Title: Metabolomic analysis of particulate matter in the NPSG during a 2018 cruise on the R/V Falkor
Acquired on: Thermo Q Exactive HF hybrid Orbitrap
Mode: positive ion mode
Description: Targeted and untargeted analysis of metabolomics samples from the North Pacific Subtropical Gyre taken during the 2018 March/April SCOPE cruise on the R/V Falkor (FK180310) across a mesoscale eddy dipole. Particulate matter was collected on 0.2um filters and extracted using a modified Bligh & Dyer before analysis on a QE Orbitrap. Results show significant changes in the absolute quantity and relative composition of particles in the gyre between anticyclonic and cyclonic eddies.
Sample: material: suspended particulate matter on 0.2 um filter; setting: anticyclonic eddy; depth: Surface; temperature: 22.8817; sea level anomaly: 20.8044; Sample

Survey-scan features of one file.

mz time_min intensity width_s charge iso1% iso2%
374.892 21.17 1.3e5 13 - - -
455.865 21.19 3.3e5 9 - - -
718.835 21.19 3.3e5 66 - - -
761.795 21.19 2.8e5 32 - - -
805.759 21.19 2.7e5 23 - - -
562.330 21.20 2.3e5 11 - - -
525.899 21.20 2.2e5 31 - - -
633.781 21.20 2.2e5 9 - - -
814.275 21.20 2.2e5 12 - - -
863.815 21.20 2.0e5 41 - - -
121.973 21.20 1.3e5 6 - - -
866.724 21.22 2.3e5 17 - - -
668.295 21.22 1.7e5 7 - - -
85.077 21.22 9.7e4 8 - - -
572.807 21.23 3.3e5 17 - - -
857.738 21.25 2.4e5 25 - - -
604.320 21.25 2.3e5 18 - - -
316.907 21.25 1.0e5 7 - - -
731.762 21.26 2.7e5 23 - - -
782.737 21.26 1.9e5 19 - - -
463.873 21.28 3.6e5 24 - - -
792.295 21.28 3.4e5 28 - - -
158.087 21.28 2.8e5 44 - - -
615.312 21.28 2.4e5 24 - - -
547.882 21.28 2.3e5 33 - - -
186.957 21.28 2.2e5 4 - - -
128.846 21.28 2.1e5 16 - - -
413.874 21.28 2.0e5 31 - - -
595.302 21.28 1.4e5 4 - - -
609.881 21.28 1.3e5 7 - - -
726.790 21.29 2.5e5 10 - - -
172.102 21.29 2.3e5 52 - - -
822.747 21.29 2.3e5 26 - - -
551.338 21.29 2.1e5 19 - - -
514.834 21.29 1.8e5 26 - - -
613.780 21.29 1.6e5 10 - - -
237.110 21.29 1.3e5 7 - - -
532.870 21.29 1.3e5 7 - - -
699.797 21.31 3.3e5 59 - - -
635.321 21.31 3.2e5 26 - - -
